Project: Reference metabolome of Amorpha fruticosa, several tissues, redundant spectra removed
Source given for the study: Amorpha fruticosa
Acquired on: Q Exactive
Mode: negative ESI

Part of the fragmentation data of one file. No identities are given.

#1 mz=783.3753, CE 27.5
167.0352 1.000 | 409.2023 0.869 | 108.0219 0.307 | 391.1919 0.275 | 123.0452 0.171 | 410.2047 0.129 | 135.0452 0.115 | 365.2120 0.092 | 295.1699 0.073 | 226.0997 0.064 | 96.9601 0.054 | 107.0505 0.046 | 168.0390 0.042

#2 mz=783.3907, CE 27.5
391.1919 1.000 | 223.0763 0.385 | 347.2016 0.286 | 392.1939 0.195 | 352.3039 0.162 | 227.1306 0.149 | 770.8071 0.149 | 285.1039 0.138 | 277.2190 0.135

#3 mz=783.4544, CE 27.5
277.2173 1.000 | 209.1184 0.826 | 227.1296 0.118 | 278.2191 0.100 | 253.0923 0.078 | 235.0819 0.074 | 339.1602 0.072 | 59.0138 0.057 | 167.0344 0.055 | 210.1216 0.055 | 83.0504 0.046 | 61.9883 0.043 | 71.0138 0.043

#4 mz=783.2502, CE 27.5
701.2475 1.000 | 59.0139 0.872 | 702.2489 0.359 | 555.1896 0.316 | 481.1521 0.297 | 641.2260 0.267 | 96.9932 0.196 | 572.1559 0.177 | 495.1695 0.104 | 642.2314 0.100 | 68.9983 0.097 | 540.1655 0.089 | 482.1562 0.086 | 140.9833 0.084

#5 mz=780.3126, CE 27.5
744.3361 1.000 | 780.3124 0.695 | 745.3388 0.287 | 365.1574 0.140 | 69.9464 0.065 | 617.2392 0.052 | 743.3356 0.046

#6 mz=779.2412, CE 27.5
431.0983 1.000 | 311.0563 0.709 | 283.0613 0.395 | 432.1017 0.125 | 312.0593 0.072 | 117.0347 0.071 | 341.0668 0.069 | 59.0139 0.061 | 245.0932 0.053 | 284.0646 0.051

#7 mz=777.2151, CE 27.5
345.1092 1.000 | 132.0457 0.214 | 257.1298 0.160 | 96.9603 0.137 | 165.0433 0.136 | 346.1128 0.105 | 133.0537 0.088 | 301.1197 0.081 | 283.1090 0.057 | 215.1191 0.050 | 59.0138 0.047

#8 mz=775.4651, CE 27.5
96.9602 1.000

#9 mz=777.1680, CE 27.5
285.0406 1.000 | 133.0297 0.137 | 286.0442 0.107 | 339.0722 0.104 | 135.0090 0.096 | 153.0195 0.059 | 151.0036 0.054

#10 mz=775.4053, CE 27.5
96.9602 1.000 | 293.2124 0.384 | 98.9561 0.362 | 209.1183 0.321 | 61.9884 0.309 | 421.1642 0.110 | 98.9646 0.107 | 227.1283 0.092 | 253.0925 0.087 | 775.4097 0.069 | 603.4964 0.047 | 325.1458 0.046 | 327.3018 0.046 | 188.9859 0.045

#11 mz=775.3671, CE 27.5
775.3668 1.000 | 61.9884 0.073 | 409.2025 0.055 | 365.1569 0.048 | 391.2113 0.033 | 225.0922 0.031 | 161.0248 0.023 | 435.2016 0.023 | 175.0770 0.022 | 595.2552 0.019 | 171.0816 0.018 | 229.2875 0.018 | 295.1701 0.018 | 251.1441 0.016

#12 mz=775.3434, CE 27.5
96.9602 1.000

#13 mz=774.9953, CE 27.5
217.0031 1.000 | 59.0138 0.605 | 174.9925 0.300 | 317.0043 0.224 | 374.9926 0.200 | 159.0150 0.188 | 332.9821 0.147 | 572.9617 0.126 | 556.9845 0.125 | 474.9940 0.118 | 632.9837 0.068 | 201.0255 0.055 | 490.9716 0.049 | 218.0057 0.041

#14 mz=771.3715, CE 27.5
771.3709 1.000 | 365.1562 0.087 | 617.2363 0.024 | 449.2152 0.021 | 205.0317 0.017 | 701.2891 0.016 | 713.2971 0.016 | 275.1106 0.014 | 265.0515 0.013 | 364.1602 0.013 | 295.0811 0.011 | 618.2443 0.011 | 61.9883 0.010 | 665.2901 0.010

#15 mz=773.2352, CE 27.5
96.9602 1.000

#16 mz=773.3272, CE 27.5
96.9602 1.000

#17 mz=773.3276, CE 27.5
96.9602 1.000

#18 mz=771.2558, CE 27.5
96.9602 1.000

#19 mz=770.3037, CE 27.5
285.0406 1.000 | 707.3072 0.917 | 284.0330 0.512 | 708.3104 0.275 | 61.9884 0.196 | 286.0450 0.065 | 151.0037 0.058 | 59.0139 0.041 | 277.2181 0.040

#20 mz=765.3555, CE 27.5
88.9882 1.000 | 60.9931 0.168 | 89.0246 0.100 | 88.0042 0.040

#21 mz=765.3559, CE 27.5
88.9882 1.000 | 60.9931 0.177 | 89.0245 0.107

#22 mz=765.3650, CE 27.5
409.2022 1.000 | 391.1918 0.711 | 765.3646 0.667 | 135.0454 0.191 | 295.1701 0.142 | 365.2126 0.130 | 213.0921 0.117 | 410.2047 0.114 | 225.0925 0.111 | 107.0503 0.100 | 392.1939 0.097 | 226.1000 0.090 | 355.1554 0.054 | 85.0659 0.047

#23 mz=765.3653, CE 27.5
355.1555 1.000 | 409.2023 0.524 | 241.1238 0.395 | 226.1001 0.268 | 135.0455 0.249 | 391.1923 0.207 | 356.1583 0.112 | 225.0924 0.101 | 107.0504 0.087 | 339.1600 0.087 | 61.9884 0.078 | 295.1713 0.069 | 213.0919 0.067 | 410.2061 0.063

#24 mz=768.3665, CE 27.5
61.9884 1.000

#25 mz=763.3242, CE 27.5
407.1868 1.000 | 363.1968 0.470 | 203.0717 0.439 | 294.1266 0.418 | 408.1902 0.144 | 175.0764 0.112 | 389.1760 0.110 | 254.0953 0.109 | 163.0403 0.072 | 241.0872 0.061 | 364.2000 0.061 | 295.1303 0.057 | 345.1861 0.055 | 185.0609 0.053

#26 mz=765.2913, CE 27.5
355.1553 1.000 | 241.1236 0.440 | 226.1001 0.266 | 135.0454 0.193 | 356.1586 0.118 | 107.0505 0.063 | 225.0919 0.048

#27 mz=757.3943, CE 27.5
61.9884 1.000 | 225.1135 0.782 | 277.2184 0.729 | 721.4211 0.691 | 461.1985 0.467 | 225.0917 0.439 | 96.9607 0.436 | 57.0485 0.334 | 190.8840 0.316 | 154.0384 0.300 | 70.9537 0.298 | 162.8812 0.293 | 141.0385 0.277 | 72.0171 0.270

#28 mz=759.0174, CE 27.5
217.0031 1.000 | 59.0138 0.560 | 174.9926 0.229 | 159.0151 0.223 | 317.0044 0.166 | 556.9837 0.143 | 374.9929 0.134 | 201.0256 0.111 | 301.0269 0.088 | 359.0151 0.071 | 474.9938 0.067 | 459.0141 0.043 | 332.9825 0.040

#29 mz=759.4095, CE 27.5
68.9958 1.000 | 112.9858 0.819 | 61.9884 0.571 | 96.9602 0.313 | 277.2172 0.244 | 227.1295 0.175 | 59.0139 0.120 | 327.7714 0.099 | 377.9975 0.091 | 398.1346 0.089

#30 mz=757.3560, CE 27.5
757.3562 1.000 | 161.0244 0.047 | 297.0935 0.041 | 205.0310 0.040 | 419.2041 0.040 | 328.0755 0.037 | 365.1564 0.031 | 61.9884 0.028 | 253.0868 0.027 | 527.1904 0.027 | 633.2282 0.027 | 375.1957 0.023 | 617.2368 0.023 | 296.0853 0.019
